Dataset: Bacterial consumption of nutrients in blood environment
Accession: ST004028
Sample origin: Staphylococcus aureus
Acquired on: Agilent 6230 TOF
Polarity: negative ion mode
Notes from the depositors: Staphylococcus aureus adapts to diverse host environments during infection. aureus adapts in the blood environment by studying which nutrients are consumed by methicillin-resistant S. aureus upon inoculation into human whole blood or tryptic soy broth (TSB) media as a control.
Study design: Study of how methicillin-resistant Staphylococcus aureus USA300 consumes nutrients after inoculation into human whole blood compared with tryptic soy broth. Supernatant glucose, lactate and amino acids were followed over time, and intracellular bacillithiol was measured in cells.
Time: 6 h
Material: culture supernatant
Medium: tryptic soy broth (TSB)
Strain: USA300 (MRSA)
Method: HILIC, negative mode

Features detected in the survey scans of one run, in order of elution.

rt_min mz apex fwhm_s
18.88 366.921 6.3e3 13
18.91 1021.637 8.2e3 13
18.91 240.951 6.2e3 16
19.00 357.009 7.6e3 27
19.06 212.842 5.8e3 25
19.08 357.005 8.5e3 11
19.08 296.903 7.9e3 48
19.08 137.008 6.1e3 21
19.10 211.931 6.5e3 167
19.10 265.855 5.5e3 102
19.25 1021.653 8.0e3 8
19.26 222.874 6.4e3 24
19.30 154.886 9.0e3 92
19.31 211.930 6.0e3 27
19.33 90.139 1.1e4 6
19.36 489.014 5.9e3 38
19.40 212.842 6.4e3 97
19.41 298.897 6.5e3 6
19.45 240.956 7.2e3 10
19.48 111.863 9.3e3 11
19.51 137.007 6.4e3 211
19.53 222.872 5.7e3 13
19.56 366.920 7.4e3 84
19.58 357.006 8.4e3 239
19.60 240.953 6.4e3 44
19.66 90.136 1.1e4 16
19.66 289.946 5.6e3 57
19.70 1037.998 7.9e3 48
19.75 222.875 6.9e3 48
19.83 237.950 9.3e3 10
19.86 489.012 6.1e3 9
19.96 296.906 7.5e3 9
20.00 489.020 6.3e3 27
20.03 90.131 1.1e4 7
20.11 111.866 8.4e3 5
20.13 211.931 6.8e3 44
20.18 90.137 1.1e4 8
20.25 1021.672 7.6e3 7
20.31 111.869 9.4e3 8
20.36 289.948 6.3e3 10
20.41 1022.791 6.2e3 13
20.48 1021.649 7.6e3 9
20.51 346.906 5.7e3 12
20.53 103.973 6.0e3 177
20.55 489.021 5.7e3 6
20.60 240.955 6.3e3 13
20.65 164.920 6.4e3 18
20.66 1038.010 6.8e3 7
20.70 90.134 1.1e4 4
20.73 1021.644 8.2e3 6
20.78 222.872 6.9e3 27
20.86 296.907 7.5e3 7
20.90 366.920 7.1e3 35
20.95 240.955 6.5e3 16
20.96 489.018 6.2e3 24
20.98 1021.653 7.8e3 8
21.00 317.831 6.2e3 185
21.06 1022.787 6.2e3 16
21.09 90.139 1.2e4 10
21.09 111.864 8.4e3 7
21.11 212.841 6.4e3 45
21.13 296.904 8.4e3 29
21.14 164.919 6.7e3 19
21.19 222.875 6.1e3 37
21.23 1021.622 8.7e3 7
21.26 154.888 8.1e3 10
21.28 154.886 9.6e3 87
21.28 246.926 6.0e3 33
21.38 90.136 1.1e4 12
21.39 240.951 6.1e3 25
21.43 1022.789 6.5e3 7
21.44 111.863 8.7e3 12
21.46 489.019 6.9e3 39
21.51 366.920 9.2e3 44
21.58 194.937 5.8e3 245
21.61 346.905 6.2e3 66
21.66 296.905 7.9e3 14
21.68 212.841 6.0e3 8
21.69 111.864 9.1e3 13
21.73 111.868 9.0e3 17
21.73 240.950 5.5e3 9
21.78 1037.999 7.3e3 104
21.86 366.918 7.3e3 28
21.94 1022.788 6.2e3 42
21.96 296.903 7.8e3 13
22.08 90.131 1.2e4 5
22.08 212.843 6.0e3 55
22.13 164.922 6.2e3 24
22.18 154.888 7.8e3 11
22.18 240.953 5.9e3 19
22.23 222.873 5.6e3 26
22.24 212.928 6.4e3 200
22.28 240.949 5.8e3 16
22.31 172.861 7.5e3 22
22.33 296.906 7.9e3 15
22.36 235.033 5.9e3 18
22.43 289.946 6.4e3 152
22.46 90.136 1.1e4 25
22.56 164.920 5.7e3 17
22.58 346.901 6.0e3 12
22.64 240.953 6.6e3 55
22.68 111.870 9.3e3 7
22.69 222.875 6.1e3 9
22.69 90.262 5.8e3 6
22.74 164.917 6.3e3 8
22.76 346.910 5.6e3 6
22.81 212.841 6.9e3 28
22.84 222.875 6.2e3 45
22.88 90.133 1.1e4 15
22.91 296.903 8.9e3 66
22.93 164.921 6.6e3 11
23.08 172.861 7.8e3 45
23.09 289.947 6.0e3 13
23.16 111.872 8.9e3 8
23.18 164.921 6.0e3 6
23.21 346.902 5.9e3 49
23.33 154.885 9.2e3 88
23.36 172.861 8.2e3 5
23.36 1022.791 6.0e3 14
23.38 270.799 7.4e3 398
23.39 240.951 5.8e3 18
23.43 1037.996 7.6e3 50
23.54 289.947 6.0e3 24
23.58 1038.005 6.9e3 25
23.58 222.871 5.8e3 26
23.59 90.129 1.1e4 4
23.59 296.900 8.4e3 6
23.73 374.916 5.9e3 19
23.74 1037.992 6.5e3 15
23.74 240.950 6.2e3 16
